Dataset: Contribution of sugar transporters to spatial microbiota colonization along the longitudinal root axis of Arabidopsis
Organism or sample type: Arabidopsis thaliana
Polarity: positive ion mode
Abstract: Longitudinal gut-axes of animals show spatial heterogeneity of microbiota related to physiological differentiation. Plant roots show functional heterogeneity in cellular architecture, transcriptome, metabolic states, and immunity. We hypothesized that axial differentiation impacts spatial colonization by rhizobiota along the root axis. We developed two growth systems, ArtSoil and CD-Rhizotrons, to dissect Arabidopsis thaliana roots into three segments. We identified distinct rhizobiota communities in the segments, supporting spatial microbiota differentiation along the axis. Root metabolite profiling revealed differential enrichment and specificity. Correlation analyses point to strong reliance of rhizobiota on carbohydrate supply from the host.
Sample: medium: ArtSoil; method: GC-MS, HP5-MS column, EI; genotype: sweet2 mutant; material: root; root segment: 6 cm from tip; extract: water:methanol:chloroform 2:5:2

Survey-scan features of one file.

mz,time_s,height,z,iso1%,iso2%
162.0,307,1.1e4,-,-,-
138.0,307,1.1e4,-,-,-
209.0,307,1.9e3,-,-,-
192.0,307,1.3e4,1,24,11
64.0,307,1.3e4,-,-,-
94.5,307,1.1e4,-,-,-
166.0,307,1.0e4,1,17,6
137.0,307,1.0e4,-,-,-
208.0,307,7.1e3,-,-,-
81.0,307,6.7e3,-,-,-
115.0,307,4.7e3,-,-,-
111.0,307,3.8e3,-,-,-
120.9,307,3.4e3,-,-,-
139.0,307,2.6e3,-,-,-
123.0,307,1.8e3,-,-,-
155.0,307,1.4e4,-,-,-
99.1,307,5.9e3,-,-,-
141.0,307,5.1e3,-,-,-
157.0,307,4.5e3,-,-,-
129.0,308,2.0e3,-,-,-
98.0,308,4.4e3,-,-,-
89.0,309,7.1e3,-,-,-
159.0,309,1.8e3,-,-,-
142.0,310,1.7e3,-,-,-
221.0,311,2.2e3,1,20,-
173.0,313,3.4e3,1,22,-
106.0,314,5.6e3,-,-,-
105.0,314,5.0e3,-,-,-
191.0,314,1.3e4,1,17,10
117.0,314,1.0e4,-,-,-
146.1,315,7.2e3,-,-,-
204.1,317,9.0e3,-,-,-
189.0,317,4.5e3,1,20,-
205.1,317,2.6e3,-,-,-
159.0,317,1.1e4,1,18,-
129.0,317,2.2e3,-,-,-
97.0,318,4.5e3,-,-,-
118.0,318,1.3e4,-,-,-
91.0,318,1.2e4,-,-,-
90.0,318,8.5e3,-,-,-
100.0,318,6.4e3,-,-,-
112.0,318,4.2e3,-,-,-
116.0,318,3.4e3,-,-,-
92.0,318,2.6e3,-,-,-
198.0,318,2.8e3,-,-,-
220.0,319,2.7e3,-,-,-
62.0,320,2.0e3,-,-,-
177.1,320,1.3e4,1,13,10
104.0,320,1.2e4,-,-,-
123.0,320,1.1e4,-,-,-
216.0,320,1.0e4,1,19,7
156.0,320,9.8e3,-,-,-
125.0,320,9.7e3,-,-,-
137.0,320,8.1e3,1,16,-
96.0,320,7.0e3,-,-,-
105.0,320,6.4e3,-,-,-
61.0,320,6.1e3,-,-,-
87.0,320,5.5e3,-,-,-
124.0,320,4.7e3,-,-,-
231.0,320,4.7e3,1,20,-
102.0,320,3.5e3,-,-,-
83.0,320,2.6e3,-,-,-
121.0,320,2.0e3,-,-,-
95.0,320,1.7e3,-,-,-
117.0,320,7.4e3,-,-,-
111.0,320,3.0e3,-,-,-
181.0,320,2.8e3,1,19,-
228.0,321,1.6e3,-,-,-
150.0,321,3.6e3,-,-,-
133.0,322,1.4e4,-,-,-
66.9,322,4.4e3,-,-,-
115.0,322,4.1e3,-,-,-
101.0,322,4.1e3,-,-,-
146.1,323,5.6e3,-,-,-
265.0,323,1.1e4,1,24,22
207.0,323,1.1e4,1,20,17
205.0,323,1.0e4,1,21,-
160.1,323,6.7e3,-,-,-
175.0,323,6.3e3,-,-,-
249.0,323,6.2e3,1,25,-
159.1,323,5.4e3,-,-,-
251.0,323,2.3e3,1,28,25
139.9,323,2.2e3,-,-,-
177.0,323,2.0e3,-,-,-
174.0,323,1.7e3,-,-,-
175.9,323,1.6e3,-,-,-
262.1,323,5.5e3,-,-,-
189.0,323,3.7e3,-,-,-
216.0,325,1.4e4,1,14,10
93.0,325,8.0e3,-,-,-
61.0,325,6.0e3,-,-,-
198.0,325,2.0e3,-,-,-
89.0,327,1.4e4,-,-,-
119.0,327,6.7e3,-,-,-
144.0,327,3.3e3,-,-,-
121.0,328,3.4e3,-,-,-
120.0,328,1.7e3,-,-,-
70.1,329,1.1e4,-,-,-
99.1,329,6.9e3,-,-,-
98.1,329,5.6e3,-,-,-
84.1,330,8.1e3,-,-,-
142.2,330,7.8e3,-,-,-
112.1,330,3.1e3,-,-,-
155.0,330,1.2e4,1,20,6
81.0,330,1.1e4,1,13,-
170.1,330,3.0e3,1,19,9
111.0,330,1.6e3,-,-,-
161.0,330,2.0e3,-,-,-
235.0,330,3.1e3,1,26,14
117.1,331,8.9e3,-,-,-
83.0,332,2.7e3,-,-,-
128.0,333,7.1e3,-,-,-
95.0,334,1.6e3,-,-,-
144.0,336,1.6e3,-,-,-
176.0,336,2.2e3,-,-,-
129.0,337,2.2e3,-,-,-
157.0,337,2.2e3,-,-,-
265.0,337,2.5e3,1,28,-
248.9,337,2.0e3,1,24,-
85.1,339,1.4e4,-,-,-
84.1,339,6.6e3,-,-,-
98.1,339,4.0e3,-,-,-
112.1,339,2.5e3,-,-,-
119.0,339,1.4e4,1,15,7
99.0,339,2.5e3,-,-,-
204.0,339,1.7e3,-,-,-
160.0,342,3.4e3,1,17,-
84.1,342,5.2e3,-,-,-
167.0,343,4.5e3,-,-,-
154.9,343,3.8e3,-,-,-
163.0,343,3.5e3,-,-,-
220.0,343,2.7e3,-,-,-
137.0,343,2.4e3,-,-,-
212.0,343,2.4e3,1,21,-
274.0,343,2.4e3,-,-,-
208.0,344,2.2e3,-,-,-
70.1,344,1.3e4,-,-,-
112.1,344,6.2e3,-,-,-
113.1,344,1.2e4,1,13,-
129.1,347,3.9e3,-,-,-
99.1,347,6.3e3,-,-,-
87.0,347,4.9e3,-,-,-
98.1,347,4.7e3,-,-,-
83.1,347,2.8e3,-,-,-
146.0,347,3.5e3,-,-,-
190.0,348,3.7e3,-,-,-
103.0,348,8.3e3,-,-,-
116.0,348,2.1e3,-,-,-
104.0,348,3.4e3,-,-,-
251.0,349,3.2e3,-,-,-
150.0,350,4.3e3,-,-,-
151.0,350,2.5e3,-,-,-
136.0,350,6.3e3,1,13,-
160.0,350,2.1e3,-,-,-
175.1,350,7.1e3,1,17,10
219.1,351,3.5e3,1,24,-
115.0,351,3.3e3,-,-,-
60.1,352,2.3e3,-,-,-
120.0,354,3.1e3,-,-,-
197.0,355,3.8e3,1,18,-
241.0,355,3.1e3,1,12,-
92.0,355,2.2e3,-,-,-
122.0,355,1.0e4,1,16,18
136.0,355,7.5e3,-,-,-
97.0,355,4.5e3,-,-,-
83.0,355,2.7e3,-,-,-
137.0,355,2.6e3,-,-,-
112.0,355,2.5e3,-,-,-
93.0,355,2.2e3,-,-,-
95.0,355,2.0e3,-,-,-
137.9,355,1.8e3,-,-,-
181.0,355,3.6e3,-,-,-
279.1,357,5.6e3,-,-,-
193.0,357,3.5e3,1,19,19
265.0,357,2.4e3,1,28,16
191.0,357,9.3e3,1,20,-
246.9,357,2.9e3,-,-,-
189.0,357,2.8e3,-,-,-
176.9,357,2.1e3,1,22,28
262.9,357,2.1e3,1,30,-
280.0,357,2.0e3,-,-,-
281.0,357,1.8e3,1,25,-
153.9,358,2.4e3,-,-,-
176.0,358,1.5e3,-,-,-
155.0,358,2.0e3,-,-,-
171.1,359,4.8e3,1,14,-
87.0,359,3.9e3,-,-,-
115.0,359,3.9e3,-,-,-
113.1,359,4.4e3,-,-,-
97.0,359,4.0e3,-,-,-
146.1,361,3.2e3,-,-,-
174.0,364,9.4e3,1,13,7
89.0,364,2.4e3,-,-,-
228.0,364,5.8e3,1,17,6
128.1,365,5.3e3,-,-,-
95.0,365,2.0e3,-,-,-
97.0,366,4.6e3,-,-,-
111.0,366,1.6e3,-,-,-
98.1,367,4.4e3,-,-,-
166.0,367,2.7e3,-,-,-
